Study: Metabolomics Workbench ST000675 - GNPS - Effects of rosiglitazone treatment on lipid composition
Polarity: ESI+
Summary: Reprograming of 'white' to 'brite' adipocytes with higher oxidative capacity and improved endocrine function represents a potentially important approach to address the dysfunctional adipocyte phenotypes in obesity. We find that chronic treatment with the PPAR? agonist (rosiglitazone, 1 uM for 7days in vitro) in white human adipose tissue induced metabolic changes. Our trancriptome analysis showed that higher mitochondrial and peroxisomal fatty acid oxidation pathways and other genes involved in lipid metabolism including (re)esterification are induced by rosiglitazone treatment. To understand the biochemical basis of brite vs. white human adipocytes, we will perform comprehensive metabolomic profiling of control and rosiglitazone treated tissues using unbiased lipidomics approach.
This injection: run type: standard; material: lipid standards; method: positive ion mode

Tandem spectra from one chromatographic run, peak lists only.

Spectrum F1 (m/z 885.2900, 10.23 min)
strong (>30%): 580.8290 885.2908
medium (5-30%): 581.8348 612.8872 613.8914
weak (<5%): 579.8270 582.8388

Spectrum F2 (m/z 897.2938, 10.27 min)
strong (>30%): 897.2952
medium (5-30%): 592.8325 593.8395 594.8480 595.8531 596.8570 608.8613 609.8707 610.8748 611.8781
weak (<5%): 591.8287 597.8649 607.8679 612.8749

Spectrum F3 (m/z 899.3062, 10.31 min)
strong (>30%): 899.3055
medium (5-30%): 594.8422 595.8506 596.8600 597.8624 610.8755 611.8821 612.8824
weak (<5%): 593.8416 609.8620 613.8875 896.4167

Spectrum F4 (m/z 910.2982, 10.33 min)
strong (>30%): 910.2975
medium (5-30%): 605.8412 606.8505 607.8484 608.8553 609.8615 610.8766 611.8793
weak (<5%): 593.2636 604.8362 612.8798 613.8920 835.5044 849.5356

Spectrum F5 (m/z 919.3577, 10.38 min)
strong (>30%): 613.8917 614.8951 919.3545
medium (5-30%): 612.8870 615.9007

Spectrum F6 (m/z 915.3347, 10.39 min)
strong (>30%): 610.8729 611.8795 612.8857 915.3329
medium (5-30%): 609.8676 613.8921

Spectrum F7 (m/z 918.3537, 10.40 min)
strong (>30%): 613.8916 918.3515
medium (5-30%): 612.8869 614.8994

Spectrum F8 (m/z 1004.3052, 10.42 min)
strong (>30%): 922.3059 1004.3049
medium (5-30%): 102.1291 919.2802 960.2714

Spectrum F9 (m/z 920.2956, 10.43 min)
strong (>30%): 613.8936 614.8964 615.9005
weak (<5%): 616.9006

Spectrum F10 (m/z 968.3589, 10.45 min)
strong (>30%): 968.3584
medium (5-30%): 69.0471 908.3466
weak (<5%): 908.2977

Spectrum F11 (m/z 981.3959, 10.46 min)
strong (>30%): 923.3015 981.3932
medium (5-30%): 88.1135 355.0801 613.9025 921.3391 922.2869 922.3082 923.3293
weak (<5%): 503.1010 922.2593 923.2591 964.7457

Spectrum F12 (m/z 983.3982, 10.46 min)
strong (>30%): 983.3983
medium (5-30%): 88.1144 923.3172 924.2809 924.3303
weak (<5%): 429.0880 505.0990 923.3000 923.3515

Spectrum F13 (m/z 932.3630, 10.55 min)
strong (>30%): 932.3697
medium (5-30%): 611.8843 612.8898 613.8926 627.9080 628.9124 629.9160
weak (<5%): 610.8716 614.8939 626.8917 626.9228

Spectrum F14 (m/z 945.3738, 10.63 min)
strong (>30%): 945.3778
medium (5-30%): 608.8600 609.8676 610.8710 611.8756 640.9166 641.9213 642.9305 643.9307 644.9404
weak (<5%): 612.8754 613.8875 639.9100 645.9419

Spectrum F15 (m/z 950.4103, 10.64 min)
strong (>30%): 645.9487 950.4085
medium (5-30%): 613.8934
weak (<5%): 612.8848 614.8965 644.9431 646.9526

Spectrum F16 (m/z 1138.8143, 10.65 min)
strong (>30%): 371.0998 1138.8184
medium (5-30%): 281.0479 341.0213 355.0722 429.0769 445.1197 447.1176 1121.7750
weak (<5%): 342.0166 356.0677 357.0644 446.1304 1060.8073

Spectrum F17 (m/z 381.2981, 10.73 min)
strong (>30%): 381.2989
medium (5-30%): 320.9577
weak (<5%): 88.1173 98.9787 102.1284 114.9190 218.9337 260.9462 266.9129 277.0306 280.9356 301.9919 364.0941 364.3069

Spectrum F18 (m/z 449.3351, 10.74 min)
strong (>30%): 59.0623 449.3413
medium (5-30%): 284.9073 366.2153
weak (<5%): 301.0067 354.9605 389.0723

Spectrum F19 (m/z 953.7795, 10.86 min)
strong (>30%): 871.7719 953.7778

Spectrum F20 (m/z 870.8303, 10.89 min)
strong (>30%): 581.5380 582.5446 870.8261
medium (5-30%): 580.5366 583.5452
weak (<5%): 579.5333

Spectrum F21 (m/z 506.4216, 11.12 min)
strong (>30%): 116.1428
medium (5-30%): 88.1123 506.4276

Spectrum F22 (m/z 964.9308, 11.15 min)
strong (>30%): 929.7560 947.7832 964.9266
medium (5-30%): 88.1134 887.6619 929.7162 929.7766 947.7194
weak (<5%): 295.0620 339.3403 899.8053 947.7542

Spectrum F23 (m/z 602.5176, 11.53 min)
strong (>30%): 88.1136 602.5178
medium (5-30%): 525.2203
weak (<5%): 212.1168 555.2803

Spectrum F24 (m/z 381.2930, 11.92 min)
strong (>30%): 381.2980
medium (5-30%): 320.9517
weak (<5%): 88.1092 102.1280 103.1329 260.9589 279.0887 280.0988 320.8556 320.9307

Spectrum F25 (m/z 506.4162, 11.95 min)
strong (>30%): 88.1143 116.1455 506.4188
medium (5-30%): 419.2461 423.2509 471.2371
weak (<5%): 74.0998

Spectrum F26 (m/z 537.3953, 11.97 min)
strong (>30%): 537.3961
medium (5-30%): 281.0514 282.0488 504.1080 520.1359
weak (<5%): 147.0656 326.9659 327.9597 342.0217 399.0240 416.0391 442.1339 459.2083 477.1876

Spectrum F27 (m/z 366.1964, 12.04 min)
strong (>30%): 88.1130 279.0936
medium (5-30%): 201.0418 246.8972 296.9194 331.9536 366.1959

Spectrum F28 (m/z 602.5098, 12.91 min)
strong (>30%): 88.1136
medium (5-30%): 212.1179 537.2652
weak (<5%): 525.2153

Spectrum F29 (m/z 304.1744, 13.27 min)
strong (>30%): 113.0606
medium (5-30%): 111.1171 133.9802 183.9740 218.9390 262.9825
weak (<5%): 200.9229

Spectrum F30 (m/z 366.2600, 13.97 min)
strong (>30%): 88.1136 279.0934
medium (5-30%): 201.0469 366.2573

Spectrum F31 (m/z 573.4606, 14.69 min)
strong (>30%): 573.4689
medium (5-30%): 59.0626
weak (<5%): 59.0706

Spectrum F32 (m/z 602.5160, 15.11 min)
strong (>30%): 88.1133 602.5167
weak (<5%): 212.1166 525.2000

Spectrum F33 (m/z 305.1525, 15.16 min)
strong (>30%): 222.9684
medium (5-30%): 64.9825 80.9487 244.9026 244.9998

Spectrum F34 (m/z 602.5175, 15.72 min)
strong (>30%): 88.1135 602.5174
medium (5-30%): 525.2203
weak (<5%): 212.1222

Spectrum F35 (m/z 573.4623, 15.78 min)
strong (>30%): 573.4625
medium (5-30%): 59.0628

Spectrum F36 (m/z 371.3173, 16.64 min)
strong (>30%): 59.0630 88.1135 233.0639 266.9937
medium (5-30%): 101.0594 129.0550 223.0381

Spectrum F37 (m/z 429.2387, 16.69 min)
strong (>30%): 429.2358
medium (5-30%): 88.1172 325.0092 341.0154 371.1630
weak (<5%): 102.1271 128.9492

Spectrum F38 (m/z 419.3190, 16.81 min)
strong (>30%): 149.0237 419.3170
medium (5-30%): 88.1126 89.1143 127.1524 167.0349 232.9697 358.9939
weak (<5%): 256.9971 298.9509 314.9758 358.9516

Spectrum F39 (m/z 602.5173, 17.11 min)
strong (>30%): 88.1136 602.5158
weak (<5%): 212.1180

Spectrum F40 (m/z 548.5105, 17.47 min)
strong (>30%): 149.0598 419.3513 475.4163 548.5038
medium (5-30%): 107.0490 163.1163 167.0709 489.2495 531.4723
weak (<5%): 88.1128 531.4075

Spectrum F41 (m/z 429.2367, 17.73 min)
strong (>30%): 324.9363 429.2430
medium (5-30%): 88.1144 102.1298 128.9515 244.8921 262.8976 264.9600 303.0168 308.9605 324.9821 341.0162 346.9565 385.0129

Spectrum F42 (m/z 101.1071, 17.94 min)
strong (>30%): 59.0640 101.1096
medium (5-30%): 55.0576 56.0646 60.0475 83.0023 84.0923
weak (<5%): 60.0558

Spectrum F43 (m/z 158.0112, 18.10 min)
strong (>30%): 98.9765
medium (5-30%): 56.9658 140.0009 158.0142

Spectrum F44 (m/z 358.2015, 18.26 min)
strong (>30%): 256.9643 341.0934
medium (5-30%): 98.9783 214.9548 228.0944 229.0418 317.0234 358.2038
weak (<5%): 152.0663 165.0656

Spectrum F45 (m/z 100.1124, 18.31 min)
strong (>30%): 55.0569 83.0860 100.1143
medium (5-30%): 55.0691 59.0686

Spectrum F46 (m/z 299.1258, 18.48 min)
strong (>30%): 130.9394 187.0016 216.9480 236.9391 243.0629 299.1289
medium (5-30%): 96.9501 98.9725 152.9160 194.9284 254.9489 280.9332
weak (<5%): 180.9740 196.9197

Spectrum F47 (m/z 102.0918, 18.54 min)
strong (>30%): 60.0479 102.0933
medium (5-30%): 58.0675 60.0846
